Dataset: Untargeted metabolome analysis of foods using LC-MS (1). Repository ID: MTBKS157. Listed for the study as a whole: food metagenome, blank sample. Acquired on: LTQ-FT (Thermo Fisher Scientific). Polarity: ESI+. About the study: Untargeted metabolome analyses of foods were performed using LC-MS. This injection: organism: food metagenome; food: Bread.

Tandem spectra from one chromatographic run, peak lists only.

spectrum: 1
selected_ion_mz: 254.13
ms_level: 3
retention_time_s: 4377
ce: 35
* [151.983,100]
* [226.029,78]
* [239.123,56]
* [151.028,48]
* [186.215,27]
* [129.002,22]
* [212.227,15]
* [168.083,14]
* [104.145,12]
* [129.864,11]
* [251.726,10]
* [157.081,7]
* [198.235,6]
* [105.789,6]
* [108.048,6]
* [122.987,5]

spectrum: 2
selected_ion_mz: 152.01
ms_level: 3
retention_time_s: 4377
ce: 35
* [67.655,100]
* [95.973,67]

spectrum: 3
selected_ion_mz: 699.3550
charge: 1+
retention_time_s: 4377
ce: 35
* [537.394,100]
* [538.386,21]

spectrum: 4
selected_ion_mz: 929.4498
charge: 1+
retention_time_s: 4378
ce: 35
* [264.289,100]
* [590.941,86]
* [802.622,85]
* [701.498,62]
* [841.592,44]
* [715.470,41]
* [624.040,39]
* [729.613,33]
* [678.193,31]
* [398.081,28]
* [499.304,28]
* [469.541,28]
* [853.517,25]
* [810.278,24]
* [785.581,22]
* [754.700,22]
* [831.054,21]
* [910.867,20]
* [871.788,18]
* [643.640,18]
* [883.687,18]
* [644.440,13]

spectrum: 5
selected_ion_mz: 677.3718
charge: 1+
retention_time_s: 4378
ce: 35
* [658.574,100]
* [659.389,84]
* [617.592,62]
* [589.588,54]
* [545.685,44]
* [524.595,43]
* [466.754,37]
* [585.197,37]
* [569.634,37]
* [579.267,32]
* [445.449,32]
* [550.417,31]
* [562.388,24]
* [520.543,24]
* [487.041,20]
* [502.424,17]
* [391.731,16]
* [443.462,13]
* [601.602,12]
* [574.257,11]
* [564.386,10]
* [425.424,9]

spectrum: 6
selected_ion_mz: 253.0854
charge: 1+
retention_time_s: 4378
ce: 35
* [151.967,100]
* [150.999,83]
* [239.043,23]
* [152.952,21]
* [226.140,19]
* [240.102,13]
* [180.092,9]
* [186.096,8]
* [168.054,8]
* [129.058,7]
* [167.059,6]
* [170.138,5]
* [197.148,5]
* [129.842,4]
* [237.033,4]
* [227.009,3]
* [184.159,3]
* [211.079,3]
* [190.985,2]
* [130.938,2]
* [163.009,2]
* [179.161,2]

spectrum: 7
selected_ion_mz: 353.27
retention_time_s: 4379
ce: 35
* [261.180,100]
* [335.294,34]
* [243.186,24]
* [279.151,6]
* [343.898,6]
* [317.347,5]
* [263.248,5]
* [309.109,4]
* [179.078,3]
* [173.135,3]
* [177.107,3]
* [149.186,2]
* [187.161,2]
* [191.120,2]

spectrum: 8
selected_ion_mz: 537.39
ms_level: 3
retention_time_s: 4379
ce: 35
* [375.393,100]
* [376.353,22]
* [185.225,18]
* [258.787,17]
* [481.347,14]
* [259.511,13]
* [429.593,9]
* [274.995,6]
* [362.434,2]

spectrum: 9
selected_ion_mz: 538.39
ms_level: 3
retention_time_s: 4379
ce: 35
* [375.851,100]
* [376.561,52]
* [185.080,26]

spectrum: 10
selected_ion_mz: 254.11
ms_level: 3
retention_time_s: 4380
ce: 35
* [151.914,100]
* [151.105,63]
* [239.062,43]
* [226.076,28]
* [128.852,16]
* [130.060,16]
* [185.363,11]
* [227.202,9]
* [95.891,8]
* [103.237,7]
* [148.137,6]
* [165.166,6]
* [211.003,5]
* [197.132,5]
* [208.202,5]
* [209.154,5]
* [183.996,3]
* [155.013,3]
* [123.969,3]
* [211.849,3]
* [154.011,2]

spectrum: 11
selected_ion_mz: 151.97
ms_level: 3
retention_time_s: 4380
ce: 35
* [107.887,100]
* [124.212,60]
* [96.077,33]

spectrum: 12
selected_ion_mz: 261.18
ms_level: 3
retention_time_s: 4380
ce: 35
* [243.243,100]
* [173.180,19]
* [149.140,12]
* [163.118,11]
* [135.014,10]
* [161.049,10]
* [233.269,10]
* [145.047,8]
* [187.160,8]
* [159.098,6]
* [147.053,6]
* [121.021,5]
* [177.071,4]
* [130.883,4]
* [133.098,2]
* [119.088,2]
* [203.118,2]

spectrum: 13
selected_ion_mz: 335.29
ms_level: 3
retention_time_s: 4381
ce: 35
* [243.288,100]
* [261.240,99]
* [317.462,96]
* [173.215,58]
* [299.249,41]
* [165.311,32]
* [161.203,26]
* [131.055,24]
* [147.118,24]
* [162.991,24]
* [135.150,23]
* [159.335,17]
* [322.599,16]
* [141.251,14]
* [175.352,14]
* [199.193,13]
* [194.983,11]
* [154.977,10]
* [171.333,10]
* [307.263,10]
* [169.022,9]
* [305.352,8]

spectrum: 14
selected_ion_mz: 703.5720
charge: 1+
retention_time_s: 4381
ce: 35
* [685.479,100]
* [686.522,43]
* [626.493,13]
* [647.643,8]
* [623.124,5]
* [447.523,5]
* [577.674,5]
* [446.814,4]
* [452.363,3]
* [540.336,3]
* [562.349,3]
* [542.285,3]
* [627.528,2]
* [563.575,2]

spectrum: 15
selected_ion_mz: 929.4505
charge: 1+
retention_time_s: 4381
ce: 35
* [633.836,100]
* [757.717,90]
* [637.598,81]
* [767.172,64]
* [606.394,59]
* [797.104,58]
* [802.644,55]
* [591.106,49]
* [585.713,48]
* [920.800,45]
* [839.096,44]
* [892.820,42]
* [759.861,34]
* [611.299,33]
* [901.712,21]
* [705.512,18]
* [918.475,18]
* [769.559,17]
* [700.497,16]
* [829.429,14]
* [405.412,14]

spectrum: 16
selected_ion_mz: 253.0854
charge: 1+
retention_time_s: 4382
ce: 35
* [151.979,100]
* [150.993,92]
* [239.086,32]
* [153.079,26]
* [226.023,22]
* [130.001,13]
* [180.043,9]
* [129.017,8]
* [198.183,8]
* [168.187,6]
* [240.161,6]
* [227.085,5]
* [179.059,3]
* [236.240,3]
* [212.136,3]
* [183.048,2]
* [167.127,2]
* [211.197,2]
* [166.086,2]
* [104.040,2]

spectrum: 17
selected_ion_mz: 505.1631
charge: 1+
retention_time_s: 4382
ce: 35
* [407.098,100]
* [253.048,95]
* [254.102,81]
* [371.355,64]
* [463.372,56]
* [488.921,55]
* [372.372,44]
* [269.336,43]
* [475.367,28]
* [395.455,27]
* [420.701,24]
* [345.405,22]
* [198.204,22]
* [449.518,21]
* [295.299,21]
* [440.923,19]
* [474.218,19]
* [209.050,18]
* [337.296,16]
* [416.688,15]
* [287.244,13]
* [360.256,13]

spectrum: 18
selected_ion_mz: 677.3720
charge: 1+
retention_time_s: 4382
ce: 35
* [667.420,100]
* [550.494,94]
* [658.087,75]
* [287.192,61]
* [625.659,57]
* [575.458,47]
* [296.314,41]
* [325.320,29]

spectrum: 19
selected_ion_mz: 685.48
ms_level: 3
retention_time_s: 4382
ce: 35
* [502.604,100]
* [349.241,91]
* [626.262,58]
* [401.803,39]
* [600.940,9]

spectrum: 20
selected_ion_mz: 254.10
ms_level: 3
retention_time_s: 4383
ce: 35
* [151.062,100]
* [151.968,96]
* [129.002,14]
* [139.738,14]
* [252.138,13]
* [167.171,13]
* [227.206,12]
* [185.968,11]
* [129.926,10]
* [114.969,10]
* [225.099,9]
* [165.921,8]
* [180.047,8]
* [239.236,8]
* [119.858,7]
* [123.808,7]
* [238.332,5]
* [240.146,4]
* [131.023,3]

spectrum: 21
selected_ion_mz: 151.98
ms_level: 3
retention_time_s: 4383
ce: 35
* [96.071,100]

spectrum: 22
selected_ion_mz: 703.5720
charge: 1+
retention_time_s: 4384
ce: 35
* [685.548,100]
* [686.522,7]
* [626.377,6]
* [522.784,3]
* [452.020,3]
* [520.683,2]
* [264.115,2]

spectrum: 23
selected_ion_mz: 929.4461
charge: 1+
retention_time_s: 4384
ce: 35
* [898.191,100]
* [292.713,47]
* [917.358,45]
* [741.466,43]
* [908.265,41]
* [905.537,25]
* [677.030,22]
* [717.393,20]
* [700.318,20]
* [910.497,19]
* [426.185,19]
* [916.527,16]
* [841.205,14]
* [381.845,14]
* [585.469,13]
* [523.874,12]
* [641.954,11]
* [651.436,10]
* [849.234,10]
* [914.858,10]
* [766.778,8]
* [893.537,7]

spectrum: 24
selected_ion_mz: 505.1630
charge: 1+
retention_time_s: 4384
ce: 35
* [254.228,100]
* [253.239,66]
* [497.652,54]
* [462.872,29]
* [227.217,27]
* [440.888,26]
* [447.383,26]
* [488.327,25]
* [432.938,24]
* [381.144,22]
* [255.103,22]
* [244.116,21]
* [245.191,21]
* [279.145,21]
* [489.270,19]
* [273.190,18]
* [425.334,17]
* [460.913,16]
* [407.219,16]
* [464.452,15]
* [249.944,14]
* [334.916,14]

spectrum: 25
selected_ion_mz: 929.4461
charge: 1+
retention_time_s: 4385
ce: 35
* [250.802,100]
* [592.436,83]
* [746.698,48]
* [912.474,42]
* [571.177,23]
* [768.723,19]

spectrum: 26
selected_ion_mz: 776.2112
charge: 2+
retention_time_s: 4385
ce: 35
* [758.407,100]
* [591.478,97]
* [618.858,54]
* [740.294,53]
* [539.364,51]
* [650.283,36]
* [492.796,31]
* [655.088,30]
* [582.398,30]
* [960.722,29]
* [687.277,28]
* [363.008,28]
* [525.205,25]
* [759.344,24]
* [523.281,23]
* [890.240,21]
* [509.273,19]
* [506.714,18]
* [741.174,18]
* [731.503,17]
* [895.051,17]
* [1226.529,17]

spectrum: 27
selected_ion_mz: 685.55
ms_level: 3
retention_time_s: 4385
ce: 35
* [478.467,100]
* [626.680,81]

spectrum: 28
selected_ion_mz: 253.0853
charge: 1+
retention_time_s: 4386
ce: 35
* [151.029,100]
* [225.089,10]
* [237.982,9]
* [151.943,9]
* [167.129,6]
* [168.989,5]
* [179.066,4]
* [239.222,2]
* [122.871,2]

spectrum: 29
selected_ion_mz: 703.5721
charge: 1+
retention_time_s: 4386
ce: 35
* [685.474,100]
* [686.551,46]
* [447.535,6]
* [426.082,4]
* [687.881,4]
* [276.875,3]
* [626.677,3]
* [668.844,3]

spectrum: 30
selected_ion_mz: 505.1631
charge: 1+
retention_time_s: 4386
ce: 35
* [253.183,100]
* [488.807,56]
* [254.190,49]
* [484.796,31]
* [497.674,31]
* [255.125,29]
* [381.391,25]
* [489.415,19]
* [365.428,15]
* [457.471,13]
* [449.877,13]
* [403.468,13]
* [319.355,9]
* [447.497,8]
* [229.028,8]
* [190.014,7]
* [307.324,7]
* [435.504,7]
* [203.095,5]
* [433.408,5]
* [448.329,4]
* [479.105,4]

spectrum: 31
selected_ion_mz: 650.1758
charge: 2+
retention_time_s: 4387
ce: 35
* [524.186,100]
* [398.116,4]

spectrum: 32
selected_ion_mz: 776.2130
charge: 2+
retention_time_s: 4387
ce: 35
* [506.872,100]
* [758.778,78]
* [591.479,74]
* [876.458,60]
* [449.028,50]
* [708.613,48]
* [1051.116,35]
* [576.260,28]
* [800.832,27]
* [778.491,27]
* [605.565,26]
* [739.397,24]
* [524.071,24]
* [1008.575,17]
* [615.563,17]
* [541.770,16]
* [730.929,16]
* [733.023,16]
* [502.841,15]
* [713.049,14]
* [689.643,14]
* [525.074,13]

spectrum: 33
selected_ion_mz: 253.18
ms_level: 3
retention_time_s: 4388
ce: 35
* [182.274,100]
* [151.048,37]

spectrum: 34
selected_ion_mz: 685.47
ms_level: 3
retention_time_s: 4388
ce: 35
* [626.311,100]
* [502.369,45]
* [626.919,19]
* [551.260,9]
* [264.391,8]
* [307.723,4]
* [503.099,4]
* [263.711,4]

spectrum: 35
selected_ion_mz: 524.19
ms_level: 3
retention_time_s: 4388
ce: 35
* [398.278,100]

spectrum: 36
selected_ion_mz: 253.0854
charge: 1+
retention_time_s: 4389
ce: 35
* [150.900,100]
* [238.207,23]
* [128.902,15]
* [225.067,8]
* [179.009,7]
* [197.136,7]
* [167.209,6]
* [186.115,4]
* [151.964,4]
* [184.813,3]
* [208.004,2]

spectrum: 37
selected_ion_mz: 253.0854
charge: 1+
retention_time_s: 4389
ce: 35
* [151.060,100]
* [152.001,17]
* [238.102,16]
* [129.017,8]
* [225.187,7]
* [238.994,6]
* [197.135,4]
* [185.069,3]

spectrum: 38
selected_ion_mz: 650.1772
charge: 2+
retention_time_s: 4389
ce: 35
* [524.096,100]
* [398.107,6]

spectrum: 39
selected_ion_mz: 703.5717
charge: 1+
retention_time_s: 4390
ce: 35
* [686.565,100]
* [687.525,78]
* [627.531,17]
* [512.536,13]
* [452.755,13]
* [628.300,11]
* [559.384,9]
* [661.693,9]
* [579.150,9]
* [393.313,8]
* [572.744,6]
* [531.937,6]
* [633.283,6]
* [302.240,5]
* [448.301,4]
* [557.527,4]
* [543.481,4]
* [580.139,4]
* [383.450,4]
* [541.418,3]
* [478.546,3]
* [564.513,3]

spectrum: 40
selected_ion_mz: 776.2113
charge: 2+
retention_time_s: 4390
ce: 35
* [626.391,100]
* [591.784,99]
* [709.197,90]
* [740.458,52]
* [1048.871,50]
* [698.440,44]
* [507.024,36]
* [260.823,36]
* [542.447,35]
* [758.806,33]
* [480.396,32]
* [549.122,31]
* [680.525,30]
* [481.360,22]
* [444.438,22]
* [310.331,21]
* [697.037,21]
* [971.838,19]
* [717.413,19]
* [730.198,17]
* [675.562,16]
* [857.164,15]

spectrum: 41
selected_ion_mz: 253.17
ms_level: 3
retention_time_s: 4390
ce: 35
* [151.175,100]
* [168.773,67]
* [239.002,29]

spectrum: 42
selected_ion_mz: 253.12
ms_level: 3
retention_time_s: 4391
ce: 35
* [151.028,100]
* [225.105,32]
* [238.198,12]
* [185.129,11]
* [128.980,8]
* [179.167,4]
* [123.213,4]
* [103.075,3]
* [185.912,3]
* [239.066,3]

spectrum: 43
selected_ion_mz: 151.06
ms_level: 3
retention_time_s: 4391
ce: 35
* [83.252,100]
* [106.983,84]
* [123.077,70]
* [133.036,41]

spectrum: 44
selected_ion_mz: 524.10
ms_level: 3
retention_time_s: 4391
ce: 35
* [398.244,100]
* [418.171,3]

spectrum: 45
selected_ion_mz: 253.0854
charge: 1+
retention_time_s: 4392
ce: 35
* [151.013,100]
* [152.054,20]
* [237.979,19]
* [197.206,15]
* [129.099,13]
* [167.204,7]
* [225.169,5]
* [178.064,3]
* [147.007,3]
* [239.147,3]
* [209.991,3]
* [145.018,2]

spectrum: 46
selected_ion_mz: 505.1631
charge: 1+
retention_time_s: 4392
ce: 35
* [253.102,100]
* [496.366,7]
* [487.298,2]

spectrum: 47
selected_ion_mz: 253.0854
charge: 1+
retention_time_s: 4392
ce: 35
* [150.949,100]
* [238.136,23]
* [152.037,22]
* [225.046,18]
* [239.093,10]
* [129.035,7]
* [185.127,6]
* [240.232,5]
* [178.965,5]
* [226.181,5]
* [197.084,4]
* [130.107,4]

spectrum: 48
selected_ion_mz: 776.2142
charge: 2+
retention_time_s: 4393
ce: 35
* [757.638,100]
* [649.674,83]
* [717.536,58]
* [739.144,56]
* [576.630,51]
* [601.320,40]
* [634.455,38]
* [519.492,33]
* [732.351,33]
* [445.338,31]
* [590.552,30]
* [758.582,27]
* [940.941,27]
* [703.523,25]
* [988.630,25]
* [632.889,25]
* [748.548,24]
* [506.111,22]
* [645.380,20]
* [714.703,19]
* [1301.446,16]
* [279.598,16]

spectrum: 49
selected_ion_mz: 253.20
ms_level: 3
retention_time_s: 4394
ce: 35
* [239.228,100]
* [151.083,79]
* [238.045,77]
* [239.859,43]

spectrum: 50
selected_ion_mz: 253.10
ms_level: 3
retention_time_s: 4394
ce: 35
* [151.021,100]
* [103.054,54]
* [225.057,52]
* [184.957,16]
* [109.954,12]

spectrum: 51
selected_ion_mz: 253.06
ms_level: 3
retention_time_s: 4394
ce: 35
* [150.944,100]
* [238.088,46]
* [129.071,27]
* [122.928,18]
* [225.118,13]
* [140.949,9]
* [185.141,7]
* [106.989,6]
* [178.896,5]
* [155.249,5]
* [102.965,4]
* [176.580,3]
* [151.936,3]
* [210.967,3]

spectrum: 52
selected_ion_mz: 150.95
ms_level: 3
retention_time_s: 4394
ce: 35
* [123.170,100]
* [107.025,84]
* [78.888,38]

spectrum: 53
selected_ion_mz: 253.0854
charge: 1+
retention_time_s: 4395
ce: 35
* [150.944,100]
* [238.159,19]
* [151.988,16]
* [225.120,12]
* [128.998,8]
* [239.110,7]
* [197.131,7]
* [167.137,5]
* [179.014,5]
* [185.086,3]

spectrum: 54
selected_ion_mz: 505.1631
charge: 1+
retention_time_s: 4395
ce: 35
* [253.080,100]
* [496.417,7]
* [487.481,3]

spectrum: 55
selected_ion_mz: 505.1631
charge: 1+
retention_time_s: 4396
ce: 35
* [496.837,100]
* [253.157,60]
* [254.081,45]
* [487.766,29]
* [497.735,17]
* [488.508,15]
* [460.723,12]
* [379.405,7]
* [474.316,7]
* [317.155,7]
* [361.967,7]
* [457.330,6]
* [277.295,5]
* [424.752,5]
* [476.349,5]
* [490.202,5]
* [283.105,4]
* [383.409,4]
* [447.365,4]
* [418.928,3]
* [429.203,3]
* [471.310,3]

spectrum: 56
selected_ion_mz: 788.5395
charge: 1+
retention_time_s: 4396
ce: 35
* [603.503,100]

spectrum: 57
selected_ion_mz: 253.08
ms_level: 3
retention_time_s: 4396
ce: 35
* [150.993,100]
* [238.200,21]
* [225.350,17]
* [197.189,5]
* [208.935,4]
* [146.001,4]
* [185.172,3]
* [128.964,3]

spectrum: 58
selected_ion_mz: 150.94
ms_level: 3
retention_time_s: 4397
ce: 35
* [122.990,100]
* [106.907,85]
* [139.206,60]

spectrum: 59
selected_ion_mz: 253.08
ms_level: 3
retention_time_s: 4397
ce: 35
* [197.100,100]
* [151.009,87]
* [179.276,55]
* [224.956,50]
* [141.086,43]
* [238.049,40]

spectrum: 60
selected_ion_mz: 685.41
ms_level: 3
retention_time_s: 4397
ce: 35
* [626.434,100]
* [502.600,43]
* [278.488,7]
* [264.331,5]
* [600.571,4]
* [665.887,4]
* [387.409,3]

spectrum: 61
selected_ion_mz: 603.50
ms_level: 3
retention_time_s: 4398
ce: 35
* [319.343,100]
* [265.181,97]
* [263.051,73]
* [529.522,67]
* [341.238,56]
* [493.834,42]
* [267.288,37]
* [547.366,35]
* [301.273,23]
* [273.504,21]
* [173.042,21]
* [367.691,17]
* [247.653,17]
* [226.885,14]
* [239.263,11]
* [323.875,9]

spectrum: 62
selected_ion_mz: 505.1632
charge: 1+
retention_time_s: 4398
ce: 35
* [253.120,100]
* [496.807,3]

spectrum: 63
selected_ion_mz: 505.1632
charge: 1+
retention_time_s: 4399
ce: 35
* [253.119,100]
* [254.102,92]
* [447.835,11]
* [497.464,10]
* [373.052,9]
* [496.431,6]
* [488.210,5]
* [457.679,4]
* [444.483,4]
* [162.856,4]
* [279.980,3]
* [451.504,3]
* [313.337,3]
